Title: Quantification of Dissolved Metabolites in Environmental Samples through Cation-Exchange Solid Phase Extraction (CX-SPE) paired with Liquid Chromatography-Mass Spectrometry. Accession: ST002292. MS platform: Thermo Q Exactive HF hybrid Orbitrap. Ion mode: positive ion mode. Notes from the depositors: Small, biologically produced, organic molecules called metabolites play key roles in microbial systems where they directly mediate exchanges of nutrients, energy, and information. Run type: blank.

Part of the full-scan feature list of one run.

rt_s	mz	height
174	397.974	2.0e5
174	370.963	1.9e5
174	355.935	1.7e5
175	144.982	2.9e6
175	429.016	8.1e5
175	233.915	7.0e5
175	250.942	5.6e5
175	179.035	1.9e5
175	149.014	1.6e5
177	96.045	4.0e5
178	185.945	1.5e5
179	258.087	9.1e5
179	296.046	6.3e5
180	69.045	2.3e5
180	130.087	1.7e5
181	257.153	1.8e5
185	144.102	3.5e5
186	125.082	3.8e5
191	239.176	5.4e5
194	105.045	1.5e5
200	125.082	3.9e5
203	124.076	2.3e5
212	121.040	1.5e5
216	87.092	4.9e5
220	255.112	2.6e5
223	171.085	1.6e6
223	153.074	9.9e5
227	176.001	3.4e5
227	174.113	2.8e5
229	124.040	3.1e5
231	75.056	3.1e5
233	266.175	1.7e5
234	116.071	1.0e6
234	150.113	6.9e5
234	111.092	3.9e5
247	110.060	1.8e5
278	444.380	1.8e5
279	284.186	1.5e5
281	112.062	1.5e5
288	309.041	1.9e6
293	273.089	2.9e5
296	340.083	1.8e5
298	60.045	3.3e5
301	367.094	8.5e6
306	96.045	5.6e6
322	530.143	1.5e5
324	116.107	1.9e5
325	85.077	3.6e5
327	91.030	3.3e5
329	180.109	6.8e5
329	107.967	4.5e5
329	383.218	3.5e5
329	265.004	1.7e5
329	404.033	1.5e5
330	250.988	1.9e6
330	117.114	1.0e6
330	319.055	3.5e5
330	257.153	3.0e5
332	60.045	3.6e5
338	60.045	3.7e5
342	174.137	1.6e5
371	210.113	1.6e5
383	72.082	3.0e5
383	61.040	3.1e5
395	225.033	5.9e5
399	125.082	3.5e5
400	188.092	3.0e5
402	128.954	2.0e5
402	446.168	1.6e5
405	445.165	8.5e5
409	250.051	4.4e5
413	159.077	1.7e5
415	257.153	1.9e5
415	225.208	1.8e5
416	62.061	2.1e5
416	423.183	6.0e5
416	457.069	1.8e5
418	245.981	3.7e5
418	214.099	3.5e5
420	202.017	3.5e5
421	318.123	5.6e5
421	194.085	2.4e5
421	118.123	1.6e5
422	212.095	4.3e7
422	287.008	3.0e5
426	87.092	1.3e6
426	111.092	6.0e5
426	85.077	3.2e5
429	95.061	3.5e6
433	96.064	2.2e5
434	127.073	2.8e5
436	127.073	2.3e5
438	431.287	1.6e5
444	229.126	1.6e5
446	62.061	2.4e5
447	118.087	3.4e5
449	75.056	2.9e5
449	247.136	1.7e5
452	60.045	6.0e5
454	60.058	4.6e5
456	60.045	6.2e5
457	119.992	1.6e5
458	181.012	7.2e7
458	186.124	1.5e6
458	180.008	1.3e6
458	239.065	9.9e5
458	213.123	6.5e5
458	172.116	2.0e5
467	118.087	2.6e6
473	291.112	2.1e5
483	60.045	6.4e5
490	230.048	2.1e6
502	231.134	2.4e5
503	91.030	2.6e5
504	139.050	2.6e5
504	178.108	1.5e5
512	87.092	5.5e6
512	111.092	3.3e6
512	73.077	2.3e6
512	101.071	1.8e6
512	97.077	1.7e6
512	181.012	1.2e6
512	85.077	1.1e6
512	98.072	1.0e6
512	113.108	9.5e5
512	126.103	7.1e5
512	129.103	4.9e5
512	99.092	4.6e5
512	118.087	3.9e5
512	140.082	3.3e5
512	154.098	3.3e5
512	136.087	3.0e5
512	103.087	3.0e5
512	115.087	3.0e5
512	122.072	2.9e5
512	127.087	2.5e5
512	151.098	2.5e5
512	150.103	2.4e5
512	101.108	2.4e5
512	138.103	2.4e5
512	102.067	2.4e5
512	165.114	2.3e5
512	163.098	2.1e5
512	168.113	2.0e5
512	140.118	2.0e5
512	100.087	2.0e5
512	139.098	1.8e5
512	142.098	1.8e5
512	128.082	1.7e5
512	126.066	1.7e5
512	89.072	1.6e5
513	194.118	7.1e5
515	405.200	1.8e5
517	183.048	3.6e5
518	199.038	1.6e5
520	60.058	4.4e5
521	91.030	2.6e5
526	125.082	2.3e5
531	445.165	2.0e6
531	122.081	7.2e5
532	235.081	4.8e5
536	270.148	2.0e6
536	446.168	3.3e5
536	111.056	1.7e5
537	234.077	6.5e6
537	130.159	2.0e5
537	129.066	1.7e5
538	130.086	1.6e5
547	104.071	7.8e5
548	183.965	2.3e5
548	395.053	1.7e5
552	224.128	4.5e5
554	85.077	3.5e5
555	60.058	5.0e5
555	339.621	2.0e5
556	447.159	1.6e5
557	250.051	9.5e5
557	205.090	4.1e5
558	236.073	3.0e5
558	271.152	2.0e5
560	116.071	1.8e5
561	60.045	8.8e5
562	60.058	5.1e5
564	194.118	8.4e6
568	292.036	2.3e5
568	503.124	1.9e5
569	153.090	2.9e5
570	117.114	5.0e5
570	104.107	1.5e6
571	245.186	3.4e6
571	104.071	7.7e5
572	86.097	2.4e6
575	104.071	7.4e5
576	88.076	2.4e5
576	368.042	1.5e5
579	106.087	7.5e5
589	60.058	4.5e5
591	87.092	1.4e7
591	111.092	8.1e6
591	73.077	6.0e6
591	97.077	4.2e6
591	112.087	3.9e6
591	101.071	3.7e6
591	85.077	2.7e6
591	113.108	2.6e6
591	83.061	2.5e6
591	98.072	2.4e6
591	181.012	2.2e6
591	124.087	1.7e6
591	114.103	1.6e6
591	126.103	1.5e6
591	99.092	1.1e6
591	129.102	1.1e6
591	130.098	9.3e5
591	110.072	9.1e5
591	109.076	8.6e5
591	140.082	8.4e5
591	115.087	8.2e5
591	128.118	7.8e5
591	103.087	7.5e5
591	154.098	7.4e5
591	127.087	7.0e5
591	102.067	6.4e5
591	136.087	6.2e5
591	153.114	6.1e5
591	137.082	5.8e5
591	118.087	5.6e5
591	138.103	5.4e5
591	122.072	5.2e5
591	151.098	5.1e5
591	150.103	5.1e5
591	113.071	4.9e5
591	165.114	4.7e5
591	168.113	4.5e5
591	100.087	4.4e5
591	140.118	4.3e5
591	163.098	4.3e5
591	125.082	4.3e5
591	117.103	4.1e5
591	142.098	4.1e5
591	125.108	4.1e5
591	139.098	3.9e5
591	156.113	3.7e5
591	145.097	3.6e5
591	75.056	3.6e5
591	123.067	3.5e5
591	152.118	3.5e5
591	154.134	3.5e5
591	128.082	3.4e5
591	126.066	3.4e5
591	99.056	3.3e5
591	155.093	3.3e5
591	99.067	3.2e5
591	167.093	3.1e5
591	89.072	3.1e5
591	181.109	2.9e5
591	125.071	2.9e5
591	84.056	2.9e5
591	170.129	2.9e5
591	149.082	2.8e5
591	139.123	2.8e5
591	300.069	2.8e5
591	117.066	2.7e5
591	183.124	2.7e5
591	170.093	2.7e5
591	193.109	2.7e5
591	131.082	2.6e5
591	70.066	2.6e5
591	141.102	2.6e5
591	148.087	2.5e5
591	179.093	2.5e5
591	166.098	2.5e5
591	190.109	2.4e5
591	178.109	2.3e5
591	143.118	2.3e5
591	71.061	2.1e5
591	156.077	2.1e5
591	175.098	2.0e5
591	114.067	2.0e5
591	86.061	2.0e5
591	182.129	2.0e5
591	146.093	2.0e5
591	164.093	1.9e5
591	172.108	1.9e5
591	152.082	1.9e5
591	138.066	1.8e5
591	139.087	1.8e5
591	184.108	1.8e5
591	158.093	1.8e5
591	207.124	1.8e5
591	141.114	1.7e5
591	123.092	1.7e5
591	157.097	1.6e5
591	202.109	1.5e5
591	226.122	1.5e5
592	72.082	2.4e5
592	212.033	1.7e5
594	62.061	3.2e5
596	89.035	2.7e5
598	91.030	2.4e5
603	60.058	4.9e5
603	130.123	2.0e5
605	91.030	2.3e5
606	114.103	1.6e5
607	87.092	1.4e6
607	111.092	7.8e5
618	275.992	2.1e5
619	104.071	7.8e5
626	60.058	4.8e5
630	87.092	1.6e6
630	73.077	9.7e5
630	111.092	6.8e5
630	85.077	3.2e5
630	113.108	2.5e5
635	130.047	5.7e5
635	87.092	1.3e6
637	60.058	5.1e5
645	60.058	5.2e5
648	60.058	4.8e5
650	87.092	5.7e5
656	60.058	4.9e5
662	60.058	5.1e5
668	60.058	4.9e5
675	60.058	4.6e5
689	60.058	4.6e5
692	353.056	1.4e6
693	87.092	9.5e5
693	111.092	4.2e5
693	375.038	3.0e5
699	60.058	5.2e5
699	146.093	1.7e5
704	87.092	7.0e5
704	130.159	2.0e5
719	75.056	1.9e5
738	87.092	4.6e5
747	60.058	4.5e5
752	60.058	4.4e5
759	60.058	4.7e5
761	399.128	1.7e5
762	377.146	1.0e6
762	372.191	7.5e5
765	60.058	4.8e5
770	87.092	5.0e5
770	111.092	2.7e5
772	189.005	3.7e5
772	167.023	2.0e5
773	173.031	1.9e5
777	60.058	4.9e5
793	62.983	3.7e5
795	128.954	2.5e6
795	168.946	2.1e5
801	87.092	4.8e5
808	144.928	2.6e5
809	234.918	2.8e5
823	60.058	4.9e5
830	87.092	7.6e5
830	111.092	1.9e5
834	60.058	4.0e5
858	164.921	2.3e5
862	179.035	1.8e5
866	268.947	2.8e5
870	87.092	2.3e5
870	111.092	1.7e5
870	319.107	5.5e6
870	246.965	1.2e6
870	470.941	7.9e5
870	287.991	6.0e5
870	448.959	2.7e5
870	465.985	1.9e5
871	60.058	6.9e5
879	366.914	1.8e5
883	62.982	2.7e5
884	156.949	1.6e5
888	204.913	1.7e5
890	164.921	8.7e5
891	284.870	2.2e5
892	117.114	4.3e5
892	354.027	1.7e5
895	60.058	6.7e5
896	257.092	4.2e5
896	335.102	1.5e5
897	60.064	2.2e6
900	215.081	4.5e6
900	133.028	5.2e5
900	137.983	4.0e5
900	252.977	1.6e5
905	257.933	1.7e5
907	270.148	3.0e6
907	142.939	8.8e5
907	262.888	8.6e5
907	382.837	3.4e5
907	183.965	1.6e5
910	284.870	2.2e5
911	164.921	9.0e5
912	87.092	3.3e5
917	204.913	2.6e5
938	179.035	1.8e5
943	60.058	5.6e5
974	87.092	4.0e5
1262	139.018	1.6e5
1266	87.092	3.1e5
1266	179.035	2.1e5
1276	145.076	1.6e5
1283	128.954	3.1e6
1283	274.910	2.1e5
1284	234.918	4.1e5
1285	168.946	2.9e5
1287	144.928	2.6e5
1289	62.982	4.0e5
1293	73.077	1.8e6
1293	110.072	3.2e5
1293	126.066	2.1e5
1293	72.081	2.0e5
1293	95.019	1.9e5
